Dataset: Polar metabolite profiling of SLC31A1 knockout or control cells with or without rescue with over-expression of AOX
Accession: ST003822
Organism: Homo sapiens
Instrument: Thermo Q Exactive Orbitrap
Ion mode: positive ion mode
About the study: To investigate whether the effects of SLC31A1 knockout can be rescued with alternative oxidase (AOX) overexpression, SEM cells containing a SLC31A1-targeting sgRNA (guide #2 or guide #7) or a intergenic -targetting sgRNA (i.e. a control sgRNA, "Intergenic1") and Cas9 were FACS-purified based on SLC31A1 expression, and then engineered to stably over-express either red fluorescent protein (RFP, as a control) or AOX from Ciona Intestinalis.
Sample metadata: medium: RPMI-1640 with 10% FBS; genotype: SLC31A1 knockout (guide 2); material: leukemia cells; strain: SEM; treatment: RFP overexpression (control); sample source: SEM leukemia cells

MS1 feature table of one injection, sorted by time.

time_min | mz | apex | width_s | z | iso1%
8.98 | 404.128 | 6.2e4 | 9 | - | -
9.01 | 131.047 | 3.4e5 | 13 | - | -
9.01 | 848.126 | 2.4e5 | 10 | - | -
9.01 | 380.117 | 2.1e5 | 50 | - | -
9.01 | 200.068 | 1.6e5 | 10 | - | -
9.01 | 133.055 | 1.5e5 | 7 | - | -
9.01 | 446.085 | 1.3e5 | 12 | - | -
9.01 | 789.124 | 1.2e5 | 7 | - | -
9.01 | 178.123 | 1.2e5 | 9 | - | -
9.01 | 85.052 | 1.2e5 | 12 | - | -
9.01 | 686.091 | 1.1e5 | 12 | - | -
9.01 | 409.096 | 1.1e5 | 28 | - | -
9.01 | 141.066 | 9.0e4 | 31 | - | -
9.01 | 139.050 | 6.5e4 | 33 | - | -
9.03 | 73.790 | 2.6e5 | 10 | - | -
9.03 | 147.068 | 1.6e5 | 12 | - | -
9.03 | 414.123 | 1.6e5 | 38 | - | -
9.03 | 225.039 | 1.2e5 | 18 | - | -
9.03 | 417.068 | 1.2e5 | 25 | - | -
9.03 | 280.136 | 1.1e5 | 91 | - | -
9.03 | 363.113 | 1.1e5 | 19 | - | -
9.03 | 376.041 | 9.2e4 | 10 | - | -
9.03 | 385.072 | 7.4e4 | 22 | - | -
9.06 | 74.023 | 3.8e5 | 15 | - | -
9.06 | 525.156 | 3.3e5 | 12 | - | -
9.06 | 433.107 | 3.1e5 | 37 | 1 | 29
9.06 | 231.061 | 1.8e5 | 12 | - | -
9.06 | 543.168 | 1.8e5 | 18 | - | -
9.06 | 301.113 | 1.4e5 | 12 | - | -
9.06 | 253.092 | 1.4e5 | 16 | - | -
9.06 | 431.057 | 1.1e5 | 16 | - | -
9.06 | 216.063 | 8.8e4 | 7 | - | -
9.08 | 88.039 | 4.0e5 | 12 | - | -
9.08 | 157.061 | 3.5e5 | 10 | - | -
9.08 | 134.058 | 3.1e5 | 10 | - | -
9.08 | 200.055 | 2.7e5 | 21 | - | -
9.08 | 281.061 | 2.2e5 | 41 | - | -
9.08 | 289.053 | 1.8e5 | 35 | - | -
9.08 | 190.119 | 1.5e5 | 12 | - | -
9.08 | 457.129 | 1.4e5 | 9 | - | -
9.08 | 365.105 | 1.3e5 | 44 | - | -
9.08 | 410.072 | 1.2e5 | 31 | - | -
9.08 | 382.133 | 1.0e5 | 15 | - | -
9.08 | 378.102 | 8.8e4 | 24 | - | -
9.08 | 491.100 | 8.6e4 | 21 | - | -
9.08 | 309.092 | 7.1e4 | 10 | - | -
9.11 | 195.077 | 1.7e5 | 21 | - | -
9.11 | 149.071 | 1.5e5 | 47 | - | -
9.11 | 254.087 | 1.5e5 | 13 | - | -
9.11 | 227.066 | 1.3e5 | 15 | - | -
9.11 | 346.112 | 1.3e5 | 44 | - | -
9.11 | 460.054 | 1.2e5 | 40 | - | -
9.11 | 405.112 | 1.1e5 | 47 | - | -
9.11 | 244.165 | 1.1e5 | 30 | - | -
9.11 | 146.081 | 8.9e4 | 34 | - | -
9.11 | 361.075 | 8.6e4 | 21 | - | -
9.11 | 171.029 | 8.2e4 | 7 | - | -
9.11 | 318.080 | 8.0e4 | 21 | - | -
9.13 | 265.111 | 2.5e5 | 37 | - | -
9.13 | 569.144 | 1.4e5 | 19 | - | -
9.13 | 364.097 | 1.3e5 | 25 | - | -
9.13 | 323.144 | 9.4e4 | 10 | - | -
9.13 | 381.113 | 9.4e4 | 27 | - | -
9.13 | 299.072 | 8.4e4 | 33 | - | -
9.13 | 219.048 | 7.8e4 | 12 | - | -
9.16 | 164.055 | 2.4e5 | 15 | - | -
9.16 | 346.063 | 1.8e5 | 16 | - | -
9.16 | 333.106 | 1.3e5 | 15 | - | -
9.16 | 259.042 | 1.0e5 | 9 | - | -
9.16 | 366.101 | 9.9e4 | 10 | - | -
9.16 | 277.074 | 9.9e4 | 34 | - | -
9.16 | 304.084 | 8.4e4 | 9 | - | -
9.16 | 486.144 | 8.3e4 | 15 | - | -
9.16 | 124.063 | 8.0e4 | 15 | - | -
9.16 | 431.092 | 6.5e4 | 12 | - | -
9.18 | 340.086 | 3.4e5 | 13 | - | -
9.18 | 316.063 | 2.8e5 | 12 | - | -
9.18 | 185.056 | 2.6e5 | 7 | - | -
9.18 | 264.071 | 2.1e5 | 38 | - | -
9.18 | 330.064 | 2.1e5 | 19 | - | -
9.18 | 473.118 | 1.8e5 | 10 | - | -
9.18 | 345.042 | 1.8e5 | 12 | - | -
9.18 | 449.089 | 1.5e5 | 16 | - | -
9.18 | 155.045 | 1.5e5 | 13 | - | -
9.18 | 267.097 | 1.4e5 | 13 | - | -
9.18 | 693.130 | 1.3e5 | 34 | - | -
9.18 | 329.047 | 1.3e5 | 13 | - | -
9.18 | 416.087 | 1.3e5 | 19 | - | -
9.18 | 421.108 | 1.1e5 | 44 | - | -
9.18 | 358.123 | 9.5e4 | 40 | - | -
9.18 | 120.044 | 9.1e4 | 10 | - | -
9.18 | 154.050 | 8.9e4 | 19 | - | -
9.18 | 320.097 | 6.8e4 | 10 | - | -
9.21 | 172.060 | 2.9e5 | 25 | - | -
9.21 | 144.066 | 2.9e5 | 22 | - | -
9.21 | 363.052 | 2.9e5 | 13 | - | -
9.21 | 323.107 | 2.7e5 | 21 | - | -
9.21 | 229.082 | 2.2e5 | 13 | - | -
9.21 | 127.039 | 2.2e5 | 13 | - | -
9.21 | 312.092 | 2.1e5 | 38 | - | -
9.21 | 269.106 | 9.7e4 | 22 | - | -
9.21 | 317.047 | 9.4e4 | 37 | - | -
9.21 | 211.071 | 8.0e4 | 9 | - | -
9.21 | 166.097 | 7.1e4 | 19 | - | -
9.21 | 447.111 | 6.3e4 | 12 | - | -
9.23 | 291.068 | 3.4e5 | 10 | - | -
9.23 | 666.130 | 3.4e5 | 13 | - | -
9.23 | 238.092 | 3.3e5 | 25 | - | -
9.23 | 410.128 | 2.3e5 | 47 | - | -
9.23 | 253.104 | 1.1e5 | 101 | - | -
9.23 | 305.086 | 1.1e5 | 30 | - | -
9.23 | 480.134 | 9.1e4 | 15 | - | -
9.23 | 359.108 | 6.6e4 | 18 | - | -
9.26 | 101.060 | 1.7e5 | 16 | - | -
9.26 | 407.080 | 1.7e5 | 27 | - | -
9.26 | 146.165 | 1.3e5 | 56 | - | -
9.26 | 322.095 | 1.3e5 | 33 | - | -
9.26 | 88.112 | 1.3e5 | 33 | - | -
9.26 | 442.118 | 1.1e5 | 22 | - | -
9.26 | 360.112 | 6.7e4 | 9 | - | -
9.26 | 414.059 | 6.5e4 | 18 | - | -
9.26 | 232.093 | 6.3e4 | 13 | - | -
9.28 | 412.040 | 1.3e5 | 16 | - | -
9.28 | 188.092 | 9.2e4 | 30 | - | -
9.28 | 365.069 | 8.6e4 | 21 | - | -
9.28 | 332.077 | 7.6e4 | 9 | - | -
9.28 | 197.045 | 7.2e4 | 19 | - | -
9.28 | 245.113 | 6.9e4 | 16 | - | -
9.28 | 470.113 | 6.7e4 | 16 | - | -
9.28 | 155.082 | 6.2e4 | 15 | - | -
9.28 | 152.071 | 5.3e4 | 15 | - | -
9.28 | 358.071 | 5.0e4 | 7 | - | -
9.30 | 227.114 | 1.3e5 | 9 | - | -
9.30 | 100.076 | 8.1e4 | 13 | - | -
9.30 | 79.043 | 6.7e4 | 13 | - | -
9.33 | 537.042 | 2.9e5 | 24 | - | -
9.33 | 494.150 | 1.7e5 | 9 | - | -
9.33 | 556.148 | 1.1e5 | 15 | - | -
9.33 | 371.040 | 1.1e5 | 10 | - | -
9.33 | 102.057 | 9.9e4 | 12 | - | -
9.33 | 96.044 | 9.7e4 | 43 | - | -
9.33 | 80.049 | 9.3e4 | 16 | - | -
9.33 | 151.096 | 9.1e4 | 24 | - | -
9.33 | 163.133 | 8.7e4 | 16 | - | -
9.33 | 189.087 | 8.6e4 | 21 | - | -
9.33 | 141.139 | 8.5e4 | 31 | - | -
9.33 | 175.071 | 8.4e4 | 13 | - | -
9.33 | 530.171 | 7.6e4 | 13 | - | -
9.33 | 526.140 | 7.2e4 | 15 | - | -
9.33 | 150.076 | 6.8e4 | 12 | - | -
9.35 | 131.047 | 2.9e5 | 13 | - | -
9.35 | 130.056 | 2.5e5 | 15 | - | -
9.35 | 130.090 | 2.4e5 | 19 | - | -
9.35 | 227.103 | 1.4e5 | 16 | - | -
9.35 | 507.113 | 1.4e5 | 9 | - | -
9.35 | 359.059 | 1.1e5 | 21 | - | -
9.35 | 602.155 | 1.0e5 | 15 | - | -
9.35 | 358.097 | 9.8e4 | 21 | - | -
9.35 | 554.132 | 9.8e4 | 10 | - | -
9.35 | 165.113 | 9.4e4 | 22 | - | -
9.35 | 512.123 | 9.1e4 | 6 | - | -
9.35 | 441.134 | 8.9e4 | 9 | - | -
9.35 | 338.119 | 8.4e4 | 12 | - | -
9.35 | 226.038 | 7.5e4 | 9 | - | -
9.35 | 129.139 | 6.7e4 | 12 | - | -
9.35 | 242.066 | 4.9e4 | 7 | - | -
9.38 | 295.113 | 2.1e5 | 30 | - | -
9.38 | 85.028 | 2.0e5 | 15 | - | -
9.38 | 369.053 | 1.5e5 | 28 | - | -
9.38 | 177.090 | 1.4e5 | 10 | - | -
9.38 | 574.159 | 1.3e5 | 12 | - | -
9.38 | 144.138 | 1.3e5 | 53 | - | -
9.38 | 107.065 | 1.2e5 | 9 | - | -
9.38 | 242.077 | 8.4e4 | 6 | - | -
9.38 | 384.113 | 8.3e4 | 13 | - | -
9.38 | 769.163 | 7.3e4 | 10 | - | -
9.38 | 479.131 | 7.0e4 | 6 | - | -
9.38 | 138.092 | 6.7e4 | 7 | - | -
9.38 | 177.160 | 6.5e4 | 10 | - | -
9.38 | 158.165 | 6.5e4 | 9 | - | -
9.40 | 475.048 | 2.1e5 | 9 | - | -
9.40 | 153.071 | 1.9e5 | 12 | - | -
9.40 | 238.045 | 1.8e5 | 9 | - | -
9.40 | 317.082 | 1.7e5 | 9 | - | -
9.40 | 89.055 | 1.2e5 | 12 | - | -
9.40 | 130.065 | 8.1e4 | 9 | - | -
9.40 | 229.199 | 6.1e4 | 10 | - | -
9.45 | 538.137 | 1.4e5 | 9 | - | -
9.45 | 531.137 | 1.2e5 | 18 | - | -
9.45 | 198.053 | 1.2e5 | 7 | - | -
9.45 | 401.069 | 1.2e5 | 68 | - | -
9.48 | 516.152 | 2.7e5 | 12 | - | -
9.48 | 395.159 | 8.7e4 | 15 | - | -
9.48 | 95.060 | 7.0e4 | 27 | - | -
9.48 | 159.186 | 6.6e4 | 16 | - | -
9.50 | 427.105 | 3.4e5 | 9 | - | -
9.50 | 389.120 | 2.7e5 | 10 | - | -
9.50 | 173.201 | 2.4e5 | 558 | - | -
9.50 | 399.128 | 1.9e5 | 12 | - | -
9.50 | 250.987 | 8.8e4 | 18 | - | -
